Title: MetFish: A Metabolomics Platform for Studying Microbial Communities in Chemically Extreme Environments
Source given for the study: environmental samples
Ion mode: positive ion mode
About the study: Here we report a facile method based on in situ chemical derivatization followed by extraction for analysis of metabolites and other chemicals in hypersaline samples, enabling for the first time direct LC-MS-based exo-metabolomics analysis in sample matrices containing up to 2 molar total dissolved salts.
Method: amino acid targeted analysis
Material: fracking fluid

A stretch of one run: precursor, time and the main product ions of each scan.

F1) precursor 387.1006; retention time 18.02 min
63.0182 10
77.0281 7
105.0503 11
170.0967 74
171.1042 84
172.0760 6
172.1048 5
174.0916 37
175.0951 15
186.0917 100
202.0865 9
234.0591 13
235.0664 61
252.0690 8

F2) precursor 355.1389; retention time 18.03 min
76.0886 3
157.0889 7
170.0968 27
171.1045 82
172.0758 8
172.0892 3
174.0916 13
186.0916 100
234.0587 9
251.0744 21
252.0687 3
309.1383 4
341.1253 6
355.1416 5

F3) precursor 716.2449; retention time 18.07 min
170.0965 6
171.1045 24
186.0917 100
187.0951 12
235.0664 19
250.0775 8
350.1300 53
351.1339 10
356.1442 7
357.1515 19
358.1547 7
359.1492 13
382.1021 12
503.1876 6

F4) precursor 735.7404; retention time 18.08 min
170.0966 32
171.1044 65
174.0916 17
186.0916 100
235.0663 39
251.0600 18
338.1783 18
350.1299 32
351.1370 35
353.1353 15
356.1439 20
382.1021 25
509.2026 21
525.2328 15

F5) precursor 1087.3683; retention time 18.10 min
171.1045 18
186.0917 100
187.0951 12
235.0665 20
236.0381 8
250.0773 5
338.1779 6
350.1300 29
351.1346 9
356.1440 16
357.0826 5
382.1024 12
503.1891 6
519.2197 5

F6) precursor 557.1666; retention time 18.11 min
117.0915 5
155.0607 7
166.9861 13
168.9818 5
170.0966 4
171.1045 26
186.0917 100
187.0951 10
235.0665 38
236.0696 4
250.0772 5
350.1300 21
351.1335 4
382.1022 19

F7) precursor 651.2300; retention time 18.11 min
170.0967 30
171.1045 30
174.0916 34
186.0917 100
187.0950 12
234.0585 15
235.0662 17
350.1300 27
351.1372 34
353.1461 12
356.1448 25
357.1507 10
399.1474 24
651.2307 25

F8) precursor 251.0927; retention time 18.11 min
168.0803 4
169.0890 4
170.0969 15
171.0916 6
171.1045 26
172.0872 4
174.0915 6
185.1078 6
186.1054 3
235.0666 36
236.0618 100
237.0459 31
237.0639 10
249.0706 4

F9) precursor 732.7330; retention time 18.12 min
104.0535 9
170.0966 30
171.1045 40
174.0917 16
186.0918 47
234.0585 15
235.0664 18
252.0692 14
350.1299 20
351.1377 100
382.1026 11
383.1091 15
519.2158 7
520.2221 11

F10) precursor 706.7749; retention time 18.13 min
170.0966 22
171.1045 37
174.0916 11
186.0917 51
187.0954 6
234.0585 10
252.0690 9
350.1297 23
351.1376 100
352.1410 8
356.1452 32
357.1515 91
520.2218 10
526.2359 8

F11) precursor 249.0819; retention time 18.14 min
130.0655 2
143.0733 6
144.0811 3
161.0965 2
168.0812 15
169.0890 25
170.0954 3
171.0917 20
171.1047 10
172.0760 4
185.1077 16
186.1156 7
235.0667 100
249.0843 45

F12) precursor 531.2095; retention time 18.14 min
170.0966 4
171.1045 21
172.1076 2
174.0917 3
186.0917 100
187.0951 12
235.0664 6
250.0772 4
251.0746 7
350.1301 22
351.1351 6
355.1408 3
356.1438 34
357.1470 5
